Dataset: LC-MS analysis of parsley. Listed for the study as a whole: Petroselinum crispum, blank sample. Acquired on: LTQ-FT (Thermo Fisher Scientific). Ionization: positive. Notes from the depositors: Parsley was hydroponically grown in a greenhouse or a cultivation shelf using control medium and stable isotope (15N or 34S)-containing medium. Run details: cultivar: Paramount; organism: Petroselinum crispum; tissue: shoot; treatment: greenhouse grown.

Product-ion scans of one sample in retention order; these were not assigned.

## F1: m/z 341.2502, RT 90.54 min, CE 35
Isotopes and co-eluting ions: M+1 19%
       M/Z       Int.
=====================
  323.2405        100
  305.1991          5
  173.1161          3
  313.1707          3
  121.1008          2
  169.0468          2
  135.1133          2

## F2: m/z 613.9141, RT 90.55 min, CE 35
       M/Z       Int.
=====================
  595.5047        100
  596.4120         66
  343.3707         25
  409.3770         24
  255.2530         24
  567.4072         23
  553.2985         19
  508.8297         18
  425.2769         18
  447.6791         17
  427.4349         16
  361.3674         16
  499.5358         16
  513.4627         16
  422.9877         15
  325.2429         15
  583.0451         15
  539.2751         14
  350.9013         13
  509.7304         13
  407.3542         13
  525.3115         13

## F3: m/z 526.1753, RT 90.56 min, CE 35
       M/Z       Int.
=====================
  509.1949        100
  507.5313         76
  440.9340         41
  310.1031         32
  489.4826         31
  354.9799         31
  437.4382         30
  335.1754         29
  257.1750         23
  363.0622         22
  322.3039         22
  395.2458         22
  405.3491         20
  470.2241         19
  495.1691         19
  419.3247         18
  479.6687         18
  466.5186         16
  357.2850         16
  338.2162         16
  311.1553         15
  394.2097         15

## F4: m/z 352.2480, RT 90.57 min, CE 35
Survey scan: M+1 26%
       M/Z       Int.
=====================
  334.3392        100
  311.3207         29
  335.3519          8
  324.2626          6
  230.1609          5
  179.0826          4
  188.1970          4
  131.0309          4
  194.2375          4
  337.4037          4
  196.9108          4
  106.9371          4
  224.7477          4
  177.0030          3
  267.1085          3
  187.1624          3
  248.0354          3
  302.3669          2
  296.1443          2
  166.2136          2

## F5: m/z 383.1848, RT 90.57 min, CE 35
       M/Z       Int.
=====================
  135.0819        100
  323.2538         82
  365.2790         77
  351.0541         36
  217.1837         20
  364.3843         14
  219.1790          7
  295.3173          6
  337.1979          6
  308.9421          5
  237.2512          5
  181.0815          5
  325.0925          5
  186.8213          5
  297.2767          4
  366.2830          4
  252.8948          4
  225.0388          4
  341.9602          4
  267.1952          3
  283.2211          3
  250.8620          3

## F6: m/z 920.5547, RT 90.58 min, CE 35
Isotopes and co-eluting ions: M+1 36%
       M/Z       Int.
=====================
  565.7770        100
  700.7805         90
  695.4197         83
  901.9990         68
  622.3725         65
  664.9572         64
  529.4231         63
  632.1651         61
  307.2943         60
  784.3279         58
  416.3897         53
  561.1379         49
  667.6386         34
  547.2234         32
  592.3997         29
  272.1975         27
  457.5113         25
  528.2310         25
  423.3425         23
  344.3690         23
  832.6295         23
  548.9342         21

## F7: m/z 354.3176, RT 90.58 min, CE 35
       M/Z       Int.
=====================
  313.2213        100
  336.2614         65
  331.0071         37
  295.2626          9
  326.3245          5
  337.2672          4
  318.2912          2
  280.2413          2

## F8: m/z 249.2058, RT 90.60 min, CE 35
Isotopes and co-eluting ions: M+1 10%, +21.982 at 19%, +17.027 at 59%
       M/Z       Int.
=====================
  172.9607        100
  114.9049         27
  116.9833         15
  230.9729         12
  175.1259          5
  188.9858          5
  100.9347          4
  121.9183          3
  207.1241          3
  217.1388          2
  135.0407          2
  193.0627          2

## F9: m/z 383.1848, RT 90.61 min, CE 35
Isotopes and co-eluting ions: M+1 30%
       M/Z       Int.
=====================
  135.0746        100
  323.1598         53
  365.2351         40
  351.1474         18
  217.0250         12
  325.2285         10
  341.2308          7
  295.2556          5
  347.2721          4
  218.9879          4
  310.9632          4
  243.1500          4
  121.0271          3
  137.0390          3
  327.2867          3
  309.2460          3
  281.3099          3
  251.2342          3
  177.0156          3
  181.0863          3
  215.1386          2
  292.9431          2

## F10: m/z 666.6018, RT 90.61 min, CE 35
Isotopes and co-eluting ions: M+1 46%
       M/Z       Int.
=====================
  648.3004        100
  606.7458         15
  592.3409         12
  268.9674         10
  610.4799         10
  418.6790         10
  532.3575          9
  631.3303          8
  341.3329          7
  637.9564          7
  517.1519          7
  393.2834          7
  367.0555          7
  476.2994          6
  554.0167          6
  477.5840          6
  548.5873          6
  460.4689          6
  382.4188          6
  637.1348          5
  630.1199          5
  564.5035          4

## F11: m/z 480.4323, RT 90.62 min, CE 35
       M/Z       Int.
=====================
  462.2349        100
  463.1972         39
  420.3619         33
  406.2241         27
  392.2473         27
  298.7578         26
  300.2912         23
  445.2400         21
  360.1855         20
  434.1731         18
  339.1712         17
  375.0721         16
  285.1999         15
  436.8406         14
  423.2343         13
  359.0472         13
  350.2122         13
  238.0119         13
  152.0591         12
  155.1094         12
  427.2082         12
  453.0452         11

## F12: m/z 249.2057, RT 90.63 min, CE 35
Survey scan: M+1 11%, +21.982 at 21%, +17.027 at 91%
       M/Z       Int.
=====================
  173.1136        100
  114.9110         33
  231.0505         16
  116.9700         15
  175.0359          6
  100.9234          6
  217.1279          5
  193.0341          4
  132.9157          3
  137.0115          2
